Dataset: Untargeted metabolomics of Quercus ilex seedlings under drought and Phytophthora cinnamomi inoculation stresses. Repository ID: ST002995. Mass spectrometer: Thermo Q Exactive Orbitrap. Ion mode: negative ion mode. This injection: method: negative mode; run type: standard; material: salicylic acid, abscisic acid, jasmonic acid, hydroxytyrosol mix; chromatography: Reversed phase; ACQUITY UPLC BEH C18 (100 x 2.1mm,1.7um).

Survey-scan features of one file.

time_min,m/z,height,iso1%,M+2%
12.56,114.9491,1.8e5,-,-
12.56,212.8814,1.5e5,-,-
12.56,1012.7344,1.4e5,-,-
12.56,401.9248,1.0e5,-,-
12.57,548.8566,5.6e5,-,-
12.57,644.8213,2.6e5,-,-
12.57,453.8746,2.0e5,-,-
12.57,464.8782,1.8e5,-,-
12.57,568.8485,1.7e5,-,-
12.57,83.9306,1.2e5,-,-
12.59,820.8057,3.7e5,-,-
12.59,333.9375,1.9e5,-,-
12.59,650.8388,1.2e5,-,-
12.60,656.8347,5.6e5,-,-
12.60,752.7671,2.9e5,-,-
12.60,456.8624,1.7e5,-,-
12.61,113.5556,6.9e5,-,-
12.61,668.8159,6.1e5,-,-
12.61,662.8517,4.3e5,-,-
12.61,667.8495,2.4e5,-,-
12.61,180.9811,1.7e5,-,-
12.61,606.8466,1.6e5,-,-
12.61,718.7998,1.5e5,-,-
12.61,714.8415,1.4e5,-,-
12.61,584.8836,1.4e5,-,-
12.61,275.9543,1.3e5,-,-
12.63,746.8021,7.9e5,-,-
12.63,752.8190,5.3e5,-,-
12.63,888.7925,3.2e5,-,-
12.63,314.9376,2.3e5,-,-
12.63,448.8379,2.2e5,-,-
12.63,888.7432,1.5e5,-,-
12.63,570.8463,1.5e5,-,-
12.63,303.9130,1.2e5,-,-
12.64,950.7638,3.7e5,-,-
12.64,234.9483,2.3e5,-,-
12.64,535.8224,1.7e5,-,-
12.64,574.8441,1.6e5,-,-
12.64,646.7823,1.4e5,-,-
12.64,250.1445,1.3e5,-,-
12.65,86.9862,5.5e5,-,-
12.65,368.9060,4.8e5,-,-
12.65,248.9731,2.5e5,-,-
12.65,730.8364,2.3e5,-,-
12.65,540.8521,1.6e5,-,-
12.65,577.8665,1.5e5,-,-
12.65,405.8828,1.4e5,-,-
12.67,420.8900,4.4e5,-,-
12.67,312.8845,3.8e5,-,-
12.67,537.8654,3.2e5,-,-
12.67,172.9409,1.3e5,-,-
12.67,679.8182,1.2e5,-,-
12.68,380.8718,3.6e5,-,-
12.68,157.0115,2.0e5,-,-
12.68,180.9645,1.4e5,-,-
12.70,112.4229,1.8e5,-,-
12.70,712.8079,1.7e5,-,-
12.70,579.8182,1.6e5,-,-
12.70,736.7511,1.4e5,-,-
12.70,798.8182,1.4e5,-,-
12.70,498.8638,1.3e5,-,-
12.70,414.8732,1.2e5,-,-
12.70,696.8592,1.1e5,-,-
12.71,396.8664,7.2e5,-,-
12.71,598.8528,2.4e5,-,-
12.71,324.9174,2.1e5,-,-
12.71,613.8107,1.8e5,-,-
12.71,398.8568,1.4e5,-,-
12.71,290.9027,1.3e5,-,-
12.71,684.8607,1.2e5,-,-
12.72,186.9385,8.7e5,-,-
12.72,542.8385,5.9e5,-,-
12.72,503.8473,2.5e5,-,-
12.72,265.9502,1.6e5,-,-
12.72,122.0244,1.5e5,-,-
12.72,401.9249,1.5e5,-,-
12.72,334.9067,1.2e5,-,-
12.72,645.8534,1.1e5,-,-
12.74,112.9461,3.4e5,-,-
12.74,278.9369,2.4e5,-,-
12.74,527.8786,2.0e5,-,-
12.74,804.7903,1.9e5,-,-
12.74,630.8474,1.6e5,-,-
12.74,749.8101,1.4e5,-,-
12.74,506.8568,1.4e5,-,-
12.74,464.8785,1.3e5,-,-
12.75,576.8344,3.5e5,-,-
12.75,584.8129,2.9e5,-,-
12.75,448.8594,2.6e5,-,-
12.75,377.8662,2.1e5,-,-
12.75,521.8614,1.8e5,-,-
12.75,640.8380,1.5e5,-,-
12.76,647.8298,3.1e5,-,-
12.76,295.9539,2.7e5,-,-
12.76,376.9032,1.8e5,-,-
12.76,476.8376,1.8e5,-,-
12.76,701.8428,1.5e5,-,-
12.76,706.8206,1.5e5,-,-
12.76,358.8687,1.5e5,-,-
12.76,800.8147,1.3e5,-,-
